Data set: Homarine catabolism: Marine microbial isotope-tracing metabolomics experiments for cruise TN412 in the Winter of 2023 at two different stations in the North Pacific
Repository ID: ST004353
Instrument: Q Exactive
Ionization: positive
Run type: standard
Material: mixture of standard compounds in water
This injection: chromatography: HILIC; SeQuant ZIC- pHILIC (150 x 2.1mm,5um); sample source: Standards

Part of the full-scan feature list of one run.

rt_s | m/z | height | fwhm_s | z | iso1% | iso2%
668 | 191.091 | 2.6e5 | 12 | - | - | -
670 | 202.069 | 3.1e6 | 16 | 1 | 6 | -
671 | 74.061 | 7.4e5 | 5 | - | - | -
674 | 74.061 | 8.2e5 | 7 | 1 | 4 | -
675 | 120.066 | 4.6e6 | 11 | 1 | 5 | 1
675 | 102.055 | 6.8e5 | 12 | 1 | 4 | -
675 | 164.029 | 5.6e5 | 11 | - | - | -
679 | 61.040 | 2.6e5 | 4 | - | - | -
680 | 87.092 | 1.1e6 | 4 | - | - | -
680 | 111.092 | 6.4e5 | 6 | - | - | -
680 | 262.129 | 4.5e5 | 5 | - | - | -
680 | 146.118 | 3.9e5 | 5 | - | - | -
680 | 160.097 | 2.9e5 | 4 | - | - | -
680 | 97.077 | 2.6e5 | 4 | - | - | -
680 | 101.071 | 2.6e5 | 4 | - | - | -
682 | 274.090 | 1.1e6 | 15 | 1 | 15 | 3
682 | 220.064 | 3.9e5 | 11 | 1 | 9 | -
683 | 252.108 | 7.8e6 | 15 | 1 | 9 | 1
683 | 234.097 | 1.4e6 | 13 | 1 | 10 | -
684 | 296.072 | 2.2e5 | 13 | - | - | -
685 | 128.954 | 1.5e6 | 13 | - | - | -
685 | 87.092 | 1.2e6 | 4 | - | - | -
685 | 83.061 | 8.1e5 | 47 | - | - | -
685 | 62.982 | 4.0e5 | 14 | - | - | -
685 | 101.071 | 2.6e5 | 6 | - | - | -
685 | 97.077 | 2.5e5 | 6 | - | - | -
685 | 160.097 | 2.5e5 | 4 | - | - | -
687 | 179.074 | 9.5e6 | 10 | 1 | 7 | 5
687 | 117.055 | 9.3e5 | 10 | 1 | 6 | -
691 | 178.059 | 5.2e5 | 11 | - | - | -
692 | 156.077 | 1.4e7 | 25 | 1 | 7 | 1
692 | 110.072 | 5.2e6 | 25 | 1 | 5 | -
692 | 203.115 | 2.9e5 | 13 | 2 | 25 | -
693 | 132.066 | 2.0e7 | 11 | 1 | 5 | 1
693 | 141.000 | 4.0e5 | 273 | - | - | -
693 | 68.050 | 2.9e5 | 9 | - | - | -
693 | 93.045 | 2.9e5 | 26 | - | - | -
694 | 90.056 | 3.5e6 | 11 | 1 | 3 | -
694 | 86.061 | 2.1e6 | 11 | - | - | -
694 | 95.061 | 2.8e5 | 32 | - | - | -
695 | 114.055 | 3.1e5 | 11 | - | - | -
696 | 132.077 | 8.8e7 | 10 | 1 | 4 | -
696 | 133.074 | 1.0e6 | 10 | 1 | 5 | -
696 | 114.067 | 6.5e5 | 11 | - | - | -
696 | 296.066 | 5.2e5 | 12 | - | - | -
698 | 280.092 | 4.8e6 | 14 | 1 | 8 | 1
698 | 104.107 | 1.0e6 | 13 | - | - | -
698 | 336.087 | 6.7e5 | 11 | - | - | -
699 | 258.110 | 4.6e7 | 11 | 1 | 9 | 1
699 | 499.167 | 6.5e5 | 9 | 1 | 22 | -
699 | 569.220 | 2.6e5 | 9 | 1 | 25 | -
700 | 220.082 | 8.9e6 | 13 | 1 | 9 | 2
700 | 184.073 | 2.2e5 | 11 | - | - | -
701 | 290.135 | 8.1e6 | 12 | 1 | 11 | 2
701 | 242.063 | 2.4e6 | 15 | 1 | 10 | -
702 | 312.117 | 2.6e6 | 14 | 1 | 14 | 2
704 | 83.061 | 8.2e5 | 33 | 1 | 7 | -
704 | 264.046 | 3.3e5 | 18 | - | - | -
705 | 334.099 | 3.2e5 | 16 | - | - | -
711 | 128.954 | 5.5e5 | 16 | - | - | -
711 | 92.037 | 5.5e5 | 116 | - | - | -
711 | 120.066 | 3.4e5 | 17 | - | - | -
719 | 130.050 | 1.1e7 | 12 | 1 | 6 | 1
719 | 203.115 | 3.6e5 | 15 | 2 | 24 | -
720 | 147.076 | 1.8e7 | 12 | 1 | 5 | 1
720 | 84.045 | 2.7e6 | 12 | 1 | 5 | -
720 | 169.058 | 1.3e6 | 10 | 1 | 6 | -
722 | 87.092 | 5.1e5 | 6 | - | - | -
722 | 160.097 | 2.5e5 | 4 | - | - | -
722 | 101.071 | 2.4e5 | 13 | - | - | -
724 | 367.060 | 6.1e5 | 14 | 1 | 14 | 4
724 | 114.092 | 4.5e5 | 22 | - | - | -
725 | 345.078 | 4.2e6 | 14 | 1 | 13 | 4
725 | 177.025 | 2.9e5 | 13 | - | - | -
726 | 133.061 | 2.6e6 | 13 | 1 | 5 | -
726 | 155.043 | 1.7e6 | 12 | 1 | 5 | -
730 | 576.193 | 1.1e6 | 15 | 1 | 23 | 6
730 | 122.073 | 7.9e5 | 16 | 1 | 5 | 36
730 | 83.061 | 7.8e5 | 7 | - | - | -
730 | 102.092 | 2.8e5 | 65 | - | - | -
731 | 381.080 | 6.0e5 | 15 | 1 | 16 | 7
732 | 325.113 | 2.2e5 | 11 | - | - | -
733 | 360.150 | 2.2e6 | 12 | 1 | 14 | -
733 | 114.092 | 5.1e5 | 6 | - | - | -
733 | 230.102 | 4.4e5 | 11 | 1 | 13 | -
733 | 61.040 | 3.0e5 | 102 | - | - | -
734 | 365.105 | 1.1e7 | 14 | 1 | 14 | 3
734 | 387.087 | 2.5e5 | 12 | 1 | 15 | -
735 | 367.094 | 7.6e5 | 100 | - | - | -
735 | 122.073 | 5.8e5 | 6 | - | - | -
736 | 309.041 | 2.2e5 | 193 | - | - | -
737 | 532.143 | 4.5e5 | 9 | 1 | 18 | 4
738 | 97.992 | 3.3e5 | 135 | - | - | -
740 | 168.044 | 7.9e6 | 10 | 1 | 3 | 5
740 | 114.092 | 4.8e5 | 15 | - | - | -
740 | 335.080 | 3.7e5 | 6 | 1 | 7 | 7
741 | 190.026 | 1.9e6 | 10 | 1 | 3 | 5
741 | 212.008 | 4.8e5 | 13 | - | - | -
741 | 357.062 | 3.9e5 | 7 | - | - | -
741 | 401.114 | 2.4e5 | 10 | - | - | -
741 | 524.099 | 2.4e5 | 6 | 1 | 14 | -
743 | 128.954 | 3.7e6 | 4 | - | - | -
743 | 74.097 | 2.6e6 | 1020 | - | - | -
743 | 87.092 | 1.5e6 | 4 | - | - | -
743 | 62.982 | 9.8e5 | 4 | - | - | -
743 | 83.061 | 9.3e5 | 23 | - | - | -
743 | 132.077 | 6.9e5 | 4 | - | - | -
743 | 234.918 | 5.8e5 | 3 | - | - | -
743 | 111.092 | 4.7e5 | 5 | - | - | -
743 | 75.056 | 4.6e5 | 4 | - | - | -
743 | 168.946 | 4.1e5 | 4 | - | - | -
743 | 98.072 | 3.8e5 | 59 | - | - | -
743 | 101.071 | 3.7e5 | 4 | - | - | -
743 | 97.077 | 3.2e5 | 4 | - | - | -
743 | 160.097 | 2.6e5 | 4 | - | - | -
743 | 103.087 | 2.4e5 | 4 | - | - | -
743 | 85.077 | 2.4e5 | 4 | - | - | -
743 | 262.129 | 2.3e5 | 6 | - | - | -
743 | 127.073 | 2.3e5 | 6 | - | - | -
743 | 69.045 | 2.3e5 | 4 | - | - | -
747 | 106.050 | 1.9e6 | 12 | - | - | -
747 | 76.040 | 5.6e5 | 12 | - | - | -
747 | 150.014 | 3.0e5 | 12 | - | - | -
749 | 87.092 | 2.2e5 | 4 | - | - | -
751 | 308.091 | 2.3e6 | 12 | 1 | 11 | 5
751 | 330.073 | 7.3e5 | 11 | 1 | 12 | 4
756 | 97.992 | 3.2e5 | 34 | - | - | -
756 | 250.051 | 2.8e5 | 19 | - | - | -
757 | 114.092 | 5.3e5 | 21 | - | - | -
758 | 377.056 | 1.7e6 | 14 | 1 | 11 | 8
759 | 148.060 | 5.9e6 | 10 | 1 | 6 | 1
759 | 130.050 | 1.4e6 | 9 | 1 | 7 | -
759 | 84.045 | 1.0e6 | 10 | 1 | 6 | -
759 | 102.055 | 3.3e5 | 10 | - | - | -
759 | 192.024 | 3.2e5 | 9 | - | - | -
759 | 355.074 | 2.4e6 | 18 | 1 | 11 | 9
759 | 113.071 | 4.6e5 | 4 | - | - | -
760 | 399.038 | 2.4e5 | 20 | 1 | 15 | -
764 | 184.073 | 2.2e7 | 11 | 1 | 5 | 1
764 | 83.061 | 8.5e5 | 46 | - | - | -
764 | 262.051 | 5.6e5 | 12 | - | - | -
764 | 214.059 | 3.6e5 | 12 | - | - | -
764 | 367.139 | 2.8e5 | 6 | - | - | -
765 | 176.103 | 1.2e7 | 11 | 1 | 6 | 1
765 | 159.076 | 8.1e6 | 12 | 1 | 7 | 1
765 | 198.085 | 3.1e6 | 13 | 1 | 7 | -
765 | 206.055 | 1.3e6 | 14 | 1 | 5 | -
765 | 113.071 | 9.9e5 | 10 | 1 | 5 | -
765 | 70.066 | 3.8e5 | 11 | - | - | -
766 | 116.071 | 2.8e5 | 11 | - | - | -
768 | 220.067 | 2.2e5 | 11 | - | - | -
772 | 399.144 | 1.0e7 | 20 | 1 | 16 | 4
772 | 250.093 | 3.6e5 | 20 | 1 | 16 | -
773 | 134.045 | 1.7e6 | 10 | 1 | 4 | -
773 | 178.009 | 4.1e5 | 9 | - | - | -
778 | 425.044 | 5.3e5 | 30 | 1 | 15 | 6
778 | 110.072 | 3.7e5 | 20 | - | - | -
780 | 291.044 | 1.5e6 | 12 | 1 | 9 | 10
781 | 136.043 | 4.1e5 | 13 | 1 | 7 | -
782 | 269.062 | 1.7e6 | 12 | - | - | -
782 | 313.026 | 2.8e5 | 13 | 1 | 9 | -
790 | 184.980 | 2.2e5 | 7 | - | - | -
792 | 273.119 | 1.4e6 | 10 | 1 | 12 | 1
792 | 303.006 | 2.7e5 | 16 | - | - | -
793 | 234.077 | 1.3e6 | 16 | 1 | 8 | -
794 | 162.998 | 1.2e6 | 15 | 1 | 4 | -
797 | 241.031 | 3.5e6 | 11 | 1 | 6 | 9
797 | 263.013 | 1.7e6 | 12 | 1 | 6 | 7
797 | 275.007 | 3.4e5 | 12 | 1 | 9 | -
797 | 110.072 | 3.1e5 | 13 | - | - | -
799 | 284.995 | 2.7e5 | 15 | - | - | -
810 | 190.993 | 8.2e5 | 11 | 1 | 6 | -
815 | 141.000 | 3.0e5 | 48 | - | - | -
821 | 87.045 | 5.8e5 | 10 | 1 | 5 | -
821 | 315.105 | 1.4e6 | 10 | 1 | 14 | 2
821 | 310.150 | 5.8e5 | 10 | 1 | 17 | 3
821 | 206.102 | 4.7e5 | 10 | 1 | 10 | -
821 | 189.076 | 3.0e5 | 10 | 1 | 11 | -
821 | 293.123 | 2.7e5 | 9 | 1 | 11 | -
822 | 114.092 | 5.3e5 | 56 | - | - | -
822 | 123.041 | 5.2e5 | 57 | - | - | -
823 | 128.954 | 9.7e5 | 20 | - | - | -
823 | 97.992 | 4.4e5 | 44 | - | - | -
828 | 102.092 | 2.7e5 | 79 | - | - | -
830 | 109.029 | 3.9e5 | 5 | - | - | -
831 | 103.039 | 4.8e5 | 5 | 1 | 6 | -
832 | 205.071 | 1.2e6 | 11 | 1 | 9 | -
832 | 352.160 | 6.3e5 | 11 | 1 | 20 | -
833 | 85.029 | 9.3e5 | 11 | 1 | 5 | -
833 | 305.001 | 3.0e5 | 17 | - | - | -
834 | 329.084 | 3.2e6 | 10 | 1 | 14 | 3
834 | 324.129 | 2.3e6 | 11 | 1 | 15 | 2
834 | 283.019 | 8.0e5 | 14 | - | - | -
834 | 307.102 | 7.1e5 | 11 | 1 | 16 | -
834 | 345.058 | 3.1e5 | 9 | 1 | 20 | -
834 | 243.027 | 2.3e5 | 11 | - | - | -
834 | 368.155 | 8.5e5 | 10 | 1 | 13 | 4
834 | 114.092 | 5.1e5 | 8 | - | - | -
834 | 109.029 | 4.5e5 | 8 | 1 | 10 | -
835 | 104.107 | 4.3e7 | 18 | 1 | 0 | -
